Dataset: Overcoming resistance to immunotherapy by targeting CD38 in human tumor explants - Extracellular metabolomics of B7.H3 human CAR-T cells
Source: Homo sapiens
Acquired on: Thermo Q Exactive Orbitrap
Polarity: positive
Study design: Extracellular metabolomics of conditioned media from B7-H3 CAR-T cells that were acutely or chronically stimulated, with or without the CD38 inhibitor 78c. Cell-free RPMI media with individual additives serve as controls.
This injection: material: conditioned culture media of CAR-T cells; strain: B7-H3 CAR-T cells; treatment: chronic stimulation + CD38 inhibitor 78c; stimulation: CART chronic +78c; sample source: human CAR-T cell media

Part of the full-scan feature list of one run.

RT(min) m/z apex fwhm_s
5.99 132.110 1.7e6 22
5.99 118.093 1.2e6 18
5.99 223.165 7.4e5 14
5.99 416.261 6.5e5 17
5.99 86.101 5.2e5 22
5.99 236.125 4.9e5 34
5.99 396.131 3.4e5 10
6.01 132.120 8.8e5 10
6.01 203.055 4.2e5 31
6.01 177.058 4.0e5 34
6.03 119.084 2.8e6 17
6.03 217.082 8.9e5 17
6.03 233.113 6.7e5 24
6.03 527.226 3.8e5 10
6.03 132.130 3.3e5 13
6.05 176.140 2.8e6 5
6.05 132.086 9.4e5 22
6.07 132.114 7.8e5 15
6.07 358.198 4.2e5 39
6.09 118.101 8.1e5 11
6.09 118.073 8.1e5 13
6.09 288.192 5.4e5 18
6.09 291.203 5.2e5 11
6.11 118.077 7.3e5 18
6.11 156.042 6.9e5 32
6.11 132.090 5.9e5 10
6.11 124.040 3.6e5 10
6.13 140.068 2.4e6 23
6.13 257.147 1.8e6 16
6.13 248.149 1.2e6 16
6.15 132.112 6.3e5 11
6.16 276.108 8.0e5 16
6.16 118.122 7.4e5 9
6.16 142.123 7.0e5 54
6.16 188.061 6.9e5 5
6.16 132.144 6.6e5 10
6.16 325.122 3.3e5 28
6.18 118.083 2.6e6 6
6.18 132.081 2.4e6 7
6.18 225.087 9.2e5 14
6.18 185.165 6.0e5 21
6.18 181.097 5.8e5 17
6.18 254.150 4.2e5 18
6.18 277.103 4.2e5 16
6.18 171.028 4.1e5 11
6.22 90.066 7.2e5 14
6.22 239.087 5.4e5 13
6.22 171.064 3.5e5 20
6.24 173.056 2.1e6 13
6.24 221.092 1.2e6 48
6.24 150.010 9.7e5 9
6.24 377.146 8.2e5 11
6.24 175.087 3.4e5 40
6.24 273.160 3.4e5 13
6.26 150.052 3.4e6 6
6.26 150.067 1.3e6 18
6.26 143.073 1.1e6 17
6.26 322.107 9.9e5 10
6.26 154.050 9.1e5 28
6.26 227.079 8.8e5 16
6.26 133.027 8.7e5 20
6.26 203.082 8.5e5 38
6.26 117.057 8.2e5 16
6.26 150.050 7.3e5 24
6.26 142.065 6.8e5 17
6.26 160.076 5.2e5 22
6.26 249.108 5.0e5 30
6.26 228.098 4.6e5 18
6.26 74.024 4.0e5 9
6.26 172.080 3.6e5 29
6.28 132.081 3.4e6 14
6.28 170.060 2.2e6 18
6.28 282.120 2.0e6 20
6.28 152.063 1.9e6 20
6.28 130.065 1.2e6 16
6.28 206.095 9.2e5 17
6.28 160.108 8.9e5 14
6.28 133.027 7.3e5 7
6.28 150.070 7.2e5 7
6.28 115.054 6.8e5 15
6.28 85.029 6.2e5 21
6.28 157.098 5.5e5 33
6.28 196.097 4.4e5 20
6.28 301.120 4.3e5 28
6.28 126.075 4.1e5 26
6.28 195.077 4.0e5 41
6.28 230.129 4.0e5 21
6.30 151.055 1.4e6 22
6.30 409.188 1.2e6 15
6.30 205.082 7.8e5 14
6.30 194.023 7.7e5 21
6.30 189.068 5.4e5 22
6.30 152.065 4.3e5 18
6.30 133.039 3.4e5 13
6.32 243.053 5.5e5 17
6.32 188.140 3.6e5 13
6.34 106.049 1.5e6 20
6.34 188.080 1.2e6 10
6.34 188.063 1.1e6 16
6.34 283.123 7.1e5 58
